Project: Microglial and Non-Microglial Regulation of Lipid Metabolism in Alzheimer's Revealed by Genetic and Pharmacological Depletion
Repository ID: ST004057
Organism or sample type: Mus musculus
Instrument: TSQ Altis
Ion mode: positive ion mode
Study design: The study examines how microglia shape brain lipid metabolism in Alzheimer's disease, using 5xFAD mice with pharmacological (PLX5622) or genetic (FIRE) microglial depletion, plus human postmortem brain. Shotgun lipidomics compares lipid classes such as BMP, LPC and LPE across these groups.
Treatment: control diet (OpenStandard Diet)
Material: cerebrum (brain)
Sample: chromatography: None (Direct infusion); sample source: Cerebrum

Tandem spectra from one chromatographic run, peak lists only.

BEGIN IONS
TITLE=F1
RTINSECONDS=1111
860.5032 111
849.9349 72
836.4996 55
835.7239 190
834.7630 275
833.6736 291
832.6220 77
820.8672 263
818.7357 297
817.6262 415
816.7079 682
814.7201 87
809.6332 101
808.9171 82
808.4170 76
807.7198 277
806.8611 138
806.3010 215
804.6611 235
802.8339 83
792.7786 86
790.8611 157
789.6162 234
778.7510 94
762.9925 229
734.8368 107
701.6303 53
694.3342 123
693.5511 401
692.5741 999
691.6209 94
683.6669 48
671.3341 68
666.5906 60
631.0850 72
609.3333 100
END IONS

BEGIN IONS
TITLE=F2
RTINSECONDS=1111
894.3813 44
875.6667 69
836.9139 61
835.9320 161
834.6571 164
830.9167 39
821.9178 72
820.4924 219
818.6882 41
817.8155 88
816.7191 846
815.9339 49
814.7549 42
809.7047 121
808.7603 62
807.6795 519
806.7148 754
804.6893 48
793.5853 41
792.1616 121
790.7847 267
788.6459 183
780.6671 106
767.6703 103
752.8337 39
734.4511 125
733.7255 101
694.5782 298
693.5713 339
692.4786 999
679.9178 104
669.7500 102
637.3333 39
631.7500 43
626.3340 51
606.6667 67
END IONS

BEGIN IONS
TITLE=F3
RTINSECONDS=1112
887.7504 72
862.7697 109
841.5917 88
838.0870 92
835.6526 201
834.9604 171
833.8072 210
832.8029 266
821.9167 74
820.7583 426
819.6182 89
818.8859 243
818.0024 87
817.4578 333
816.6229 807
810.0031 93
808.8007 90
807.6539 337
806.8820 94
804.1714 86
790.8542 147
780.7500 80
778.5328 112
777.7027 155
762.5123 65
751.8358 71
750.8374 65
735.6667 68
734.6335 143
723.9097 92
708.5837 89
693.5710 249
692.5209 999
683.8342 99
653.2500 63
651.9167 64
END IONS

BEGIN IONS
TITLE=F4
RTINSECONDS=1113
872.1667 43
855.5857 57
840.6667 66
835.9581 88
834.7617 123
833.7490 117
832.6747 255
831.8509 59
821.8766 99
820.9167 38
820.4069 109
819.6768 243
818.6265 222
817.6487 358
816.8109 963
815.9167 52
814.8333 54
813.5000 36
809.6678 44
807.7200 56
806.5881 217
804.9589 61
791.6321 198
771.5833 50
750.6069 91
748.8178 38
737.6667 33
734.7423 88
701.3403 36
694.4171 44
693.7258 79
692.5088 999
677.5011 66
664.6710 35
623.3333 53
622.1703 34
END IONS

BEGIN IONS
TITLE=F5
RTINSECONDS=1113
891.0847 72
860.5004 71
836.6133 94
835.7105 64
834.7784 492
833.8234 104
832.4556 337
820.7742 124
819.8363 222
818.6080 626
817.6852 465
816.8163 771
815.7935 114
814.6822 121
808.5190 108
807.7443 179
806.6665 470
804.8842 124
803.4948 71
802.5182 99
792.8740 74
790.4910 110
789.6521 234
788.8116 131
778.5782 178
776.4170 112
773.9167 80
750.9089 77
745.9184 107
734.5654 120
694.8333 70
693.5778 340
692.5889 999
691.7454 226
672.5002 82
613.6688 72
END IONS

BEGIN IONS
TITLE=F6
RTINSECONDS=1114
879.8358 125
865.5000 49
859.1718 132
848.5833 74
844.9167 70
836.7531 53
835.7316 104
834.7605 260
833.4825 136
832.8284 284
820.9507 240
819.9745 136
819.3910 78
818.6542 352
817.6911 300
816.7030 972
808.6440 105
807.8099 144
806.6484 593
805.5157 74
804.5743 138
791.9169 50
790.6304 99
784.6678 51
763.8345 62
750.7023 59
702.3356 64
694.3723 88
693.6678 362
692.5346 999
691.4435 78
666.3353 51
664.7509 75
647.2500 74
615.3333 151
601.6667 56
END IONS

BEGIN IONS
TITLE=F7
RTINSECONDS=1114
862.0852 96
847.0779 123
842.6672 65
837.1712 76
836.0408 236
834.7410 999
833.6957 102
832.5974 109
820.9044 266
820.3616 161
818.5292 250
817.7612 510
816.6608 676
815.6788 110
807.6391 288
806.4749 331
805.5784 190
804.6628 70
802.4167 65
795.7519 52
791.5572 79
789.8053 230
788.7515 49
779.5670 165
759.7507 46
749.8340 63
743.5833 108
734.5073 79
706.5833 56
694.6513 110
693.6596 147
692.5700 717
659.9178 87
639.5000 44
631.3329 51
617.7706 88
END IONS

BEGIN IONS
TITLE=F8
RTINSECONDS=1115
860.5833 53
835.7537 68
834.5875 414
833.6525 113
832.6069 236
830.9006 70
821.7164 216
820.7333 375
819.9674 97
818.7244 232
817.7103 279
816.7267 999
814.8333 47
808.8875 88
807.0858 46
806.5531 366
805.0016 67
803.6451 244
792.0000 51
790.5970 51
788.7773 133
776.5441 108
773.7513 68
769.4240 119
750.4826 65
747.7512 119
734.7230 138
722.5040 44
709.5030 74
702.0848 52
693.6490 232
692.4713 597
680.8341 60
626.4172 69
612.9186 53
610.2509 50
END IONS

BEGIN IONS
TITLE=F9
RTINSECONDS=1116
836.9167 76
834.7654 483
832.7291 249
822.9136 103
821.9167 86
820.6118 232
819.9060 100
818.8005 89
817.7701 469
816.6566 999
815.7556 114
814.7725 65
810.0000 53
808.8527 56
807.7538 187
806.6871 388
805.7361 242
804.7906 96
790.9332 121
789.7506 59
789.0256 114
779.6819 189
779.0839 50
749.8333 129
735.6599 62
734.6673 85
723.6667 99
706.9167 72
694.5177 223
693.6208 209
692.5146 450
648.1682 44
641.1060 127
639.6667 44
637.3333 45
632.8375 52
END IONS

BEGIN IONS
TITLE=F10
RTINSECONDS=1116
843.5000 80
835.7657 317
834.9266 287
833.7812 359
832.7897 337
820.9756 514
818.6931 259
817.7946 456
816.7633 999
815.8048 229
808.7500 79
807.7813 109
806.7642 695
805.6095 137
804.6686 129
799.8333 81
795.7897 134
792.6636 134
790.7068 289
790.0005 272
781.9179 244
778.8222 381
767.8333 82
750.6030 87
749.5925 186
740.8013 242
714.9175 84
710.1705 130
697.3333 154
693.5475 293
692.5564 761
675.7507 94
667.0048 135
663.4167 75
631.0833 154
627.3336 153
END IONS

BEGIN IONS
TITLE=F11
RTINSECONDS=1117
883.6669 131
863.0000 93
835.7848 154
834.6755 758
833.8310 257
832.8558 223
830.5127 269
820.6932 394
818.8268 474
817.5928 581
816.7352 779
810.8333 114
808.8537 116
807.9065 114
806.6432 568
805.8101 296
804.7408 172
798.6675 97
796.5840 91
794.7811 89
792.6414 186
791.8855 171
790.6333 286
788.7094 114
776.5618 94
745.5833 91
734.9629 259
721.0873 240
713.9222 141
698.4202 86
693.4482 190
692.6052 999
691.8067 93
661.0002 217
660.4187 181
651.4171 111
END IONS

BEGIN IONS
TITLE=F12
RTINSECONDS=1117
851.5833 49
837.8354 71
834.7732 359
833.8615 107
832.6842 194
831.4909 99
824.0919 105
823.0000 50
820.8274 165
819.8301 124
818.7180 163
817.8004 158
816.7453 999
815.7407 124
814.9222 150
808.8669 244
806.6837 314
805.6129 316
804.7659 287
791.5320 133
789.5833 66
786.6678 100
778.8472 162
776.6677 102
759.3334 139
758.5518 72
751.7936 87
750.6462 157
736.7500 100
727.5604 89
721.1378 56
694.6678 174
693.4844 297
692.5640 656
673.7444 205
655.2570 50
END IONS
